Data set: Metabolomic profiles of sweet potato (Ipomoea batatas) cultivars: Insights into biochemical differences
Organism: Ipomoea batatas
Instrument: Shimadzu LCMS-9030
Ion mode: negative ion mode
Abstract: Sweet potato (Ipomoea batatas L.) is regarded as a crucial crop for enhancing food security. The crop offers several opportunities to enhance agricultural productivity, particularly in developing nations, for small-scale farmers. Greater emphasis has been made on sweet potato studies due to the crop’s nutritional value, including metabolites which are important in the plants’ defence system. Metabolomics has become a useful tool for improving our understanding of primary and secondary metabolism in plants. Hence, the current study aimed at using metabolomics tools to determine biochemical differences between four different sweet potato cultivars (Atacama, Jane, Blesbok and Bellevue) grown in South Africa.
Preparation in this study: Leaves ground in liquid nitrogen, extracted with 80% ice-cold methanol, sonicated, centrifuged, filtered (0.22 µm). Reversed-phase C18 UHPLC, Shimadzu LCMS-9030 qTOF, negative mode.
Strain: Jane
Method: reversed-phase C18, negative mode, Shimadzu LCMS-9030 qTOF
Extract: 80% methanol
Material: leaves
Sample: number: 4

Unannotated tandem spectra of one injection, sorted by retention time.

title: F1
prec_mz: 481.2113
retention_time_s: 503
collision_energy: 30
data:
  218.9134: 3
  255.2331: 100
  255.6024: 5

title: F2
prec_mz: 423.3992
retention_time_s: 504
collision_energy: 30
data:
  255.2330: 100

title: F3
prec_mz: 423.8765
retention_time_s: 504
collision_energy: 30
data:
  185.0225: 2
  255.2328: 28
  256.2364: 100

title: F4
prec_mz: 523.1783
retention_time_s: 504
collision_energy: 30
data:
  164.9057: 88
  178.8830: 100
  178.9218: 44
  188.9074: 13
  193.9084: 86
  194.9156: 43
  196.8974: 22
  210.9122: 54
  236.9254: 23
  255.2333: 25
  266.9383: 24
  267.9445: 27
  523.1718: 28

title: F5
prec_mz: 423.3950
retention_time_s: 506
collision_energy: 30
data:
  255.2330: 100

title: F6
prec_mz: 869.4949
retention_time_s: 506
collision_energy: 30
data:
  255.2332: 56
  423.2524: 100
  544.6603: 3
  869.4969: 40

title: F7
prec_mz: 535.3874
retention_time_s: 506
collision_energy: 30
data:
  255.2312: 100

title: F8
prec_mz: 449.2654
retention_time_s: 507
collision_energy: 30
data:
  281.2479: 100
  352.3455: 4

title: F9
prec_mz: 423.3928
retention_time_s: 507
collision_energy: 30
data:
  255.2331: 100

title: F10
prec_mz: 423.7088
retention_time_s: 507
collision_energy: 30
data:
  110.9848: 3
  167.0108: 2
  185.0216: 4
  255.2329: 100
  256.2365: 71

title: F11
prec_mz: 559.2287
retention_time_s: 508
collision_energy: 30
data:
  255.2330: 100
  255.9492: 4
  403.3097: 3
  423.2502: 30

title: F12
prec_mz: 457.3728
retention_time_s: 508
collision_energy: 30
data:
  313.2562: 23
  367.3042: 13
  385.3153: 100
  457.3727: 35

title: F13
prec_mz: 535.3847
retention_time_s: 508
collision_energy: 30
data:
  255.2355: 100

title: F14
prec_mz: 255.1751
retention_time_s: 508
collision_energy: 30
data:
  191.4272: 100

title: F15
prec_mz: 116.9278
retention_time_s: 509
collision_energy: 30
data:
  100.9258: 100

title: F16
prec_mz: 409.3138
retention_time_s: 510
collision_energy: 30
data:
  335.2362: 7
  409.3129: 100

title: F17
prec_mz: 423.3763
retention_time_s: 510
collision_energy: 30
data:
  110.9848: 2
  167.0115: 4
  255.2332: 100

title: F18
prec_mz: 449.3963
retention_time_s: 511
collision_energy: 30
data:
  281.2488: 100
  281.3503: 3

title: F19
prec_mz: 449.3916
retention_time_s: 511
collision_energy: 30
data:
  281.2488: 100
  281.3491: 3

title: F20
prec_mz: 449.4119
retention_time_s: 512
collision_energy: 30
data:
  185.0228: 2
  281.2488: 100
  281.3482: 2

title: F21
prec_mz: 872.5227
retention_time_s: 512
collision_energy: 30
data:
  100.9337: 36
  130.9440: 100
  131.2117: 5

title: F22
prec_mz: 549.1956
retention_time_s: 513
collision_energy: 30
data:
  130.9409: 56
  193.9071: 89
  194.9155: 100
  210.9099: 57
  249.9320: 61
  255.2334: 96
  490.3356: 21
  549.1956: 68

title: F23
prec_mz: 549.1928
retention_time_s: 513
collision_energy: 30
data:
  164.9058: 72
  178.8848: 66
  193.9084: 100
  194.9161: 85
  248.9278: 40
  267.9421: 67
  549.1907: 91

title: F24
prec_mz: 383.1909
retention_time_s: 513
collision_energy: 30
data:
  100.9333: 17
  116.9284: 100
  339.1959: 17

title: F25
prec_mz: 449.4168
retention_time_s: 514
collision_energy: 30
data:
  281.2488: 100

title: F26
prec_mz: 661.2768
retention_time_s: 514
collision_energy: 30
data:
  152.9953: 100
  171.0059: 83
  433.2351: 54
  661.2846: 37

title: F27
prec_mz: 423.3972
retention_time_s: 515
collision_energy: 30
data:
  110.9850: 3
  167.0111: 5
  255.2330: 100

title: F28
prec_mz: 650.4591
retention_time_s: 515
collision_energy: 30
data:
  283.2643: 8
  366.1883: 100
  650.4604: 76

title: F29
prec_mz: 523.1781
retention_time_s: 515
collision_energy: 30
data:
  164.9046: 100
  194.9180: 31
  207.6049: 22

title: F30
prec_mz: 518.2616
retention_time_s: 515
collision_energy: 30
data:
  281.2476: 34
  282.2517: 100
  282.6490: 6

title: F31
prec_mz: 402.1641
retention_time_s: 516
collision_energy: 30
data:
  119.7845: 55
  119.9561: 38
  135.9037: 100

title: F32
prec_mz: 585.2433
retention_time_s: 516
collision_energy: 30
data:
  281.2487: 100
  449.2702: 21

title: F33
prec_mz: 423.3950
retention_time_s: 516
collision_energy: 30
data:
  167.0115: 5
  255.2330: 100

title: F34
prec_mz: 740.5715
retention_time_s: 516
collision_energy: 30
data:
  560.5116: 100
  740.5670: 75

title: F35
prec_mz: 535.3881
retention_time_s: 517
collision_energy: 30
data:
  255.2367: 100
  367.3615: 48

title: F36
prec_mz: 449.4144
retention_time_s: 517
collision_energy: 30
data:
  281.2487: 100

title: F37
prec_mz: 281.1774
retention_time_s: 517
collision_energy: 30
data:
  223.1725: 100

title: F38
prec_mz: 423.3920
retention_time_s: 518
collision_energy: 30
data:
  110.9851: 3
  167.0107: 6
  255.2330: 100

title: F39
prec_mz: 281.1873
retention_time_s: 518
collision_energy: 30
data:
  242.7495: 100

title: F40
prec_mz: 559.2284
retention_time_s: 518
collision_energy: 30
data:
  255.2331: 100
  423.2522: 37

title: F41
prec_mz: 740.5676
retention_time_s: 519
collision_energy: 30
data:
  560.5076: 100
  578.5137: 50
  740.5733: 77

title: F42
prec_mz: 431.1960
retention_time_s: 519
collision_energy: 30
data:
  104.4423: 51
  289.1482: 100
  291.1649: 24
  295.8059: 19

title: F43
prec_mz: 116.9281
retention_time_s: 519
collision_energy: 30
data:
  100.9268: 100

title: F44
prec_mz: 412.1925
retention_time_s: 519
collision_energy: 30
data:
  283.2633: 100

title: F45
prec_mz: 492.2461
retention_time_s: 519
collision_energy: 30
data:
  248.3033: 5
  255.2333: 21
  256.2367: 100

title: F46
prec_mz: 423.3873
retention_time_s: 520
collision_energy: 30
data:
  167.0113: 5
  255.2328: 100

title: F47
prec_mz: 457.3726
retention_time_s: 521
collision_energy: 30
data:
  313.2548: 11
  385.3150: 100
  457.3718: 42

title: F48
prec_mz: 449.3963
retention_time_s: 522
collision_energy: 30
data:
  281.2484: 100
  281.3537: 5

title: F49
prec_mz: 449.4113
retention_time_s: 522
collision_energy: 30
data:
  281.2489: 100

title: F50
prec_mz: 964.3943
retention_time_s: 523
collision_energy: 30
data:
  238.2591: 100

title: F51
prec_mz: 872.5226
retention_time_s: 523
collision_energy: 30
data:
  100.9333: 42
  130.9439: 100

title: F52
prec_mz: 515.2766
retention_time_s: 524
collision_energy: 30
data:
  173.0446: 10
  191.0586: 14
  279.2316: 33
  347.2604: 100

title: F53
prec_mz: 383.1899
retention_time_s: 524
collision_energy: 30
data:
  100.9321: 36
  116.9281: 100

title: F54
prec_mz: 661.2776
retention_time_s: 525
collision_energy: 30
data:
  152.9965: 76
  171.0068: 100
  245.0449: 12
  279.2313: 36
  433.2398: 49
  569.2352: 9
  661.2769: 47

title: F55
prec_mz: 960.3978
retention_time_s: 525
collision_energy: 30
data:
  201.9590: 100

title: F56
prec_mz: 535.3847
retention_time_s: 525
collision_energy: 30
data:
  255.2287: 68
  489.3839: 100

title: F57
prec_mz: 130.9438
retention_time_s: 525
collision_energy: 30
data:
  100.9329: 100

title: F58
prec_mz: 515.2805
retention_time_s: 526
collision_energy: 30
data:
  173.0445: 13
  191.0569: 16
  279.2329: 24
  347.2588: 100

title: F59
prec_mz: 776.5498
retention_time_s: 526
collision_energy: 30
data:
  734.5961: 22
  740.5731: 100

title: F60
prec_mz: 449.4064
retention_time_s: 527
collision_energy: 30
data:
  167.0099: 3
  281.2487: 100
  281.3535: 6
